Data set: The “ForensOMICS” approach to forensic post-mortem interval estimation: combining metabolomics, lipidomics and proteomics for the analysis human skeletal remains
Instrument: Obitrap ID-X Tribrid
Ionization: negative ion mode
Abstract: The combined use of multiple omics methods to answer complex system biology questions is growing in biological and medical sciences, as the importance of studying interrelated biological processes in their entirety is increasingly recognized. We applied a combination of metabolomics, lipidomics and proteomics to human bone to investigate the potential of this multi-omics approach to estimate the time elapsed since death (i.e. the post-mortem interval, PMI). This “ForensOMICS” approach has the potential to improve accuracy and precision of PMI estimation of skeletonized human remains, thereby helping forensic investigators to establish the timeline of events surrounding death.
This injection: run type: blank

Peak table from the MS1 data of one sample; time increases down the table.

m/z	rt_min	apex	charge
512.944	1.66	3.4e4	-
546.985	1.66	3.1e4	-
739.268	1.66	2.7e4	-
462.011	1.66	2.7e4	-
455.248	1.66	2.6e4	-
546.963	1.66	2.5e4	-
376.789	1.66	2.3e4	-
645.245	1.66	4.1e4	-
512.008	1.66	3.8e4	-
670.055	1.66	3.8e4	-
548.178	1.66	3.5e4	-
767.281	1.66	3.3e4	-
789.265	1.66	2.8e4	-
875.982	1.66	2.8e4	-
626.001	1.66	2.4e4	-
401.953	1.66	2.3e4	-
389.117	1.66	2.1e4	-
443.111	1.67	4.1e4	-
543.178	1.67	3.5e4	-
572.028	1.67	2.9e4	-
569.011	1.67	2.9e4	-
421.297	1.67	2.9e4	-
563.017	1.67	2.8e4	-
460.950	1.67	2.7e4	-
491.017	1.67	2.7e4	-
759.953	1.67	2.5e4	-
418.230	1.67	2.3e4	-
607.072	1.67	3.9e4	-
529.016	1.67	3.2e4	-
394.170	1.67	2.8e4	-
551.178	1.67	2.7e4	-
406.974	1.67	2.3e4	-
364.974	1.67	2.6e4	-
648.012	1.68	3.6e4	-
532.974	1.68	3.2e4	-
643.024	1.68	3.1e4	-
449.290	1.68	3.3e4	-
641.008	1.68	3.0e4	-
528.988	1.68	2.7e4	-
547.978	1.68	2.7e4	-
458.987	1.68	2.3e4	-
550.977	1.68	2.1e4	-
524.960	1.68	2.0e4	-
642.022	1.68	3.9e4	-
739.249	1.68	3.8e4	-
607.154	1.68	3.0e4	-
489.266	1.69	3.5e4	-
547.883	1.69	2.2e4	-
569.334	1.69	2.4e4	-
619.022	1.70	3.2e4	-
632.949	1.70	2.3e4	-
516.996	1.70	2.0e4	-
998.952	1.70	2.9e4	-
473.291	1.70	2.1e4	-
380.821	1.71	3.3e4	-
392.975	1.71	4.0e4	-
448.849	1.71	2.5e4	-
523.087	1.71	2.2e4	-
380.861	1.72	2.2e4	-
531.369	1.72	2.5e4	-
618.982	1.72	4.0e4	-
602.970	1.72	3.5e4	-
600.807	1.73	3.8e4	-
668.795	1.73	3.5e4	-
736.782	1.73	3.7e4	-
591.316	1.73	2.8e4	-
520.279	1.73	2.6e4	-
804.768	1.74	3.0e4	-
872.751	1.74	2.9e4	-
584.823	1.74	2.8e4	-
595.855	1.74	2.1e4	-
856.773	1.74	2.1e4	-
489.322	1.74	3.6e4	-
664.063	1.74	2.5e4	-
652.810	1.74	2.1e4	-
480.952	1.75	2.7e4	-
634.975	1.75	2.3e4	-
561.324	1.75	2.1e4	-
476.272	1.76	3.5e4	-
469.912	1.76	2.1e4	-
1064.806	1.77	3.6e4	-
488.325	1.77	2.4e4	-
612.951	1.77	3.0e4	-
1041.778	1.77	2.0e4	-
632.366	1.77	2.8e4	-
547.309	1.77	2.6e4	-
951.764	1.77	2.4e4	-
826.850	1.78	3.0e4	-
946.806	1.78	2.7e4	-
1004.805	1.78	2.6e4	-
1132.795	1.78	2.2e4	-
736.136	1.79	3.3e4	-
700.018	1.79	3.2e4	-
719.856	1.79	2.2e4	-
422.228	1.79	2.2e4	-
559.345	1.79	3.0e4	-
536.367	1.79	2.9e4	-
1013.793	1.79	2.4e4	-
516.320	1.79	2.3e4	-
800.804	1.79	2.3e4	-
421.186	1.79	2.0e4	-
883.777	1.80	3.1e4	-
835.340	1.80	2.4e4	-
662.948	1.80	2.2e4	-
755.072	1.80	3.9e4	-
939.794	1.80	3.0e4	-
846.804	1.80	2.7e4	-
1112.733	1.80	2.4e4	-
778.815	1.80	3.8e4	-
1007.781	1.80	3.4e4	-
715.341	1.80	3.2e4	-
641.427	1.80	3.1e4	-
589.356	1.80	2.8e4	-
663.841	1.80	2.6e4	-
931.803	1.80	2.6e4	-
816.780	1.80	2.3e4	-
783.825	1.80	2.0e4	-
475.288	1.80	2.0e4	-
936.819	1.81	4.0e4	-
761.840	1.81	3.9e4	-
633.853	1.81	3.8e4	-
945.808	1.81	3.7e4	-
863.819	1.81	3.3e4	-
770.331	1.81	3.0e4	-
664.826	1.81	2.9e4	-
683.822	1.81	2.7e4	-
858.802	1.81	2.5e4	-
726.875	1.81	2.4e4	-
637.087	1.81	2.2e4	-
871.807	1.81	3.5e4	-
596.838	1.81	2.8e4	-
919.304	1.81	2.5e4	-
733.360	1.81	3.9e4	-
981.775	1.81	3.4e4	-
402.124	1.81	2.9e4	-
775.837	1.81	2.8e4	-
764.811	1.81	2.5e4	-
867.801	1.81	2.4e4	-
484.127	1.81	2.4e4	-
752.757	1.81	2.2e4	-
538.098	1.81	2.2e4	-
688.390	1.81	2.2e4	-
947.782	1.82	4.0e4	-
501.113	1.82	3.5e4	-
370.078	1.82	3.2e4	-
823.060	1.82	3.1e4	-
767.353	1.82	3.1e4	-
973.788	1.82	3.0e4	-
558.999	1.82	2.9e4	-
625.866	1.82	2.7e4	-
717.815	1.82	2.5e4	-
444.889	1.82	2.3e4	-
878.819	1.82	3.8e4	-
1086.734	1.82	3.6e4	-
401.924	1.82	3.5e4	-
843.327	1.82	3.4e4	-
809.334	1.82	3.0e4	-
596.882	1.82	3.0e4	-
935.788	1.82	2.9e4	-
1084.757	1.82	2.4e4	-
817.322	1.83	4.0e4	-
879.794	1.83	3.9e4	-
905.802	1.83	3.9e4	-
635.072	1.83	3.8e4	-
377.160	1.83	3.7e4	-
825.018	1.83	3.6e4	-
706.806	1.83	3.4e4	-
719.091	1.83	3.4e4	-
651.103	1.83	3.4e4	-
650.864	1.83	3.2e4	-
567.085	1.83	3.0e4	-
770.825	1.83	2.4e4	-
541.084	1.83	2.3e4	-
897.812	1.83	2.3e4	-
699.366	1.83	4.1e4	-
887.782	1.83	3.2e4	-
787.078	1.83	2.8e4	-
877.031	1.83	2.7e4	-
462.329	1.83	2.5e4	-
839.033	1.83	2.4e4	-
376.249	1.83	2.4e4	-
735.065	1.83	2.2e4	-
674.073	1.83	2.2e4	-
826.805	1.83	3.9e4	-
795.833	1.83	3.9e4	-
961.783	1.83	3.7e4	-
703.060	1.83	3.7e4	-
363.123	1.83	3.6e4	-
725.522	1.83	3.5e4	-
913.788	1.83	3.4e4	-
1164.739	1.83	3.3e4	-
499.098	1.83	3.2e4	-
1023.756	1.83	3.2e4	-
431.111	1.83	3.1e4	-
716.839	1.83	3.0e4	-
1046.785	1.83	3.0e4	-
851.813	1.83	2.9e4	-
884.766	1.83	2.9e4	-
422.838	1.83	2.9e4	-
771.046	1.83	2.8e4	-
469.914	1.83	2.8e4	-
440.996	1.83	2.7e4	-
893.005	1.83	2.5e4	-
512.877	1.83	2.5e4	-
868.791	1.83	2.4e4	-
838.813	1.83	2.3e4	-
895.769	1.83	2.2e4	-
534.368	1.83	2.1e4	-
489.321	1.83	2.1e4	-
1044.742	1.84	4.1e4	-
446.904	1.84	4.0e4	-
658.887	1.84	3.6e4	-
722.825	1.84	3.4e4	-
1049.760	1.84	3.2e4	-
666.839	1.84	2.9e4	-
648.852	1.84	2.9e4	-
736.832	1.84	2.6e4	-
748.794	1.84	2.4e4	-
812.310	1.84	2.3e4	2
929.833	1.84	2.2e4	-
858.800	1.84	3.8e4	-
417.095	1.84	3.7e4	-
978.800	1.84	3.5e4	-
707.353	1.84	3.4e4	-
817.819	1.84	3.0e4	-
773.484	1.84	2.8e4	-
530.865	1.84	2.7e4	-
570.829	1.84	2.5e4	-
362.939	1.84	2.3e4	-
965.799	1.84	2.1e4	-
816.780	1.84	2.5e4	-
487.001	1.84	2.3e4	-
885.806	1.84	2.3e4	-
675.833	1.85	3.9e4	-
783.327	1.85	3.6e4	-
853.788	1.85	3.5e4	-
910.766	1.85	2.9e4	-
899.752	1.85	2.6e4	-
528.850	1.85	2.4e4	-
696.782	1.85	2.4e4	-
463.116	1.85	2.2e4	-
485.887	1.85	2.1e4	-
702.343	1.85	2.1e4	-
582.878	1.85	3.6e4	-
598.852	1.85	3.0e4	-
1122.757	1.85	2.9e4	-
843.328	1.85	2.3e4	-
485.870	1.85	2.2e4	-
1015.767	1.86	3.6e4	-
641.840	1.86	3.5e4	-
715.839	1.86	3.2e4	-
832.797	1.86	3.1e4	-
717.814	1.86	2.8e4	-
707.851	1.86	2.7e4	-
1138.738	1.86	2.7e4	-
354.850	1.86	2.4e4	-
596.883	1.86	2.2e4	-
859.801	1.86	2.2e4	-
725.803	1.86	2.1e4	-
775.340	1.86	3.5e4	-
815.789	1.86	3.5e4	-
785.802	1.86	3.2e4	1
1154.720	1.86	3.2e4	-
842.780	1.86	3.0e4	-
1159.731	1.86	2.9e4	-
732.819	1.86	2.9e4	-
638.817	1.86	2.7e4	-
914.290	1.86	2.7e4	-
1112.729	1.86	2.6e4	-
989.764	1.86	2.5e4	-
846.802	1.86	2.4e4	-
712.804	1.86	2.2e4	-
885.308	1.86	2.2e4	-
1102.708	1.86	4.0e4	-
751.808	1.86	3.8e4	1
1070.757	1.86	3.4e4	-
432.855	1.86	2.6e4	-
1031.743	1.86	2.3e4	-
681.346	1.86	2.1e4	-
418.880	1.87	3.3e4	-
926.788	1.87	3.0e4	-
994.773	1.87	3.0e4	-
1050.696	1.87	2.8e4	-
710.828	1.87	2.6e4	-
893.296	1.87	2.6e4	2
705.814	1.87	2.2e4	-
1057.749	1.87	2.1e4	-
612.821	1.87	2.0e4	-
952.794	1.87	3.8e4	-
1054.774	1.87	3.2e4	-
962.779	1.87	2.8e4	-
883.775	1.87	2.8e4	-
888.780	1.87	2.6e4	-
900.744	1.87	2.7e4	-
924.746	1.87	2.5e4	-
841.786	1.88	2.6e4	-
622.889	1.88	2.4e4	-
872.748	1.88	2.4e4	-
616.782	1.88	2.1e4	-
490.825	1.88	3.8e4	-
831.762	1.88	2.1e4	-
851.315	1.88	2.0e4	-
992.734	1.88	3.3e4	-
759.795	1.88	3.2e4	-
783.826	1.88	2.7e4	-
909.771	1.88	2.5e4	-
1060.720	1.88	2.3e4	-
731.824	1.88	2.1e4	-
683.821	1.89	3.5e4	-
951.761	1.89	2.6e4	-
894.793	1.89	2.2e4	-
968.732	1.89	2.2e4	-
710.761	1.90	3.0e4	-
793.790	1.90	2.4e4	-
930.765	1.90	2.0e4	-
895.769	1.90	2.6e4	-
838.317	1.90	2.1e4	-
914.722	1.90	3.9e4	-
442.254	1.90	2.6e4	-
778.748	1.90	2.6e4	-
712.804	1.90	2.2e4	-
648.852	1.90	2.0e4	-
827.781	1.91	2.6e4	-
738.808	1.91	2.1e4	-
716.840	1.91	2.1e4	-
423.007	1.91	3.1e4	-
788.773	1.91	2.4e4	-
553.873	1.91	2.4e4	-
670.824	1.91	2.0e4	-
733.106	1.91	2.4e4	-
982.708	1.92	3.8e4	-
573.329	1.92	2.6e4	-
625.260	1.92	2.6e4	-
519.064	1.92	2.3e4	-
529.303	1.92	3.5e4	-
679.814	1.92	2.5e4	-
663.838	1.93	2.1e4	-
846.735	1.93	3.4e4	-
497.140	1.93	2.0e4	-
597.132	1.93	3.2e4	-
884.767	1.93	2.3e4	-
968.733	1.93	2.3e4	-
846.803	1.94	2.1e4	-
518.301	1.94	2.1e4	-
435.080	1.94	3.6e4	-
393.226	1.94	2.6e4	-
665.119	1.94	2.6e4	-
396.245	1.94	3.7e4	-
940.732	1.94	2.8e4	-
967.738	1.94	2.1e4	-
405.087	1.95	2.4e4	-
478.100	1.95	2.3e4	-
625.323	1.95	4.0e4	-
583.213	1.95	2.9e4	-
904.701	1.96	2.8e4	-
503.068	1.96	2.4e4	-
493.067	1.96	2.3e4	-
357.012	1.97	3.4e4	1
956.712	1.97	2.5e4	-
924.750	1.97	2.3e4	-
836.715	1.97	2.3e4	-
804.760	1.97	3.3e4	-
553.329	1.97	2.9e4	-
565.014	1.97	2.3e4	-
700.743	1.97	2.0e4	-
684.768	1.98	3.8e4	-
900.745	1.98	2.0e4	-
888.725	1.98	2.7e4	-
720.792	1.98	2.6e4	-
543.319	1.99	3.7e4	-
456.342	2.00	3.2e4	-
539.091	2.00	3.4e4	-
359.261	2.01	2.1e4	-
587.345	2.02	2.9e4	-
631.371	2.02	3.2e4	-
475.173	2.02	2.9e4	-
523.079	2.02	3.7e4	-
479.106	2.03	2.9e4	-
553.872	2.03	2.5e4	-
664.827	2.03	2.1e4	-
557.263	2.03	2.3e4	-
924.754	2.03	2.2e4	-
485.885	2.03	2.2e4	-
816.783	2.03	2.2e4	-
548.795	2.03	3.8e4	-
752.755	2.03	3.6e4	-
856.764	2.03	2.8e4	-
877.658	2.03	2.7e4	-
575.068	2.03	2.5e4	-
512.176	2.03	2.0e4	-
412.820	2.04	2.5e4	-
788.781	2.04	2.1e4	-
644.381	2.04	2.0e4	-
768.731	2.04	2.5e4	-
914.724	2.04	2.1e4	-
447.080	2.05	2.5e4	-
511.097	2.05	3.0e4	-
820.740	2.05	2.8e4	-
494.150	2.05	2.5e4	-
565.014	2.05	2.4e4	-
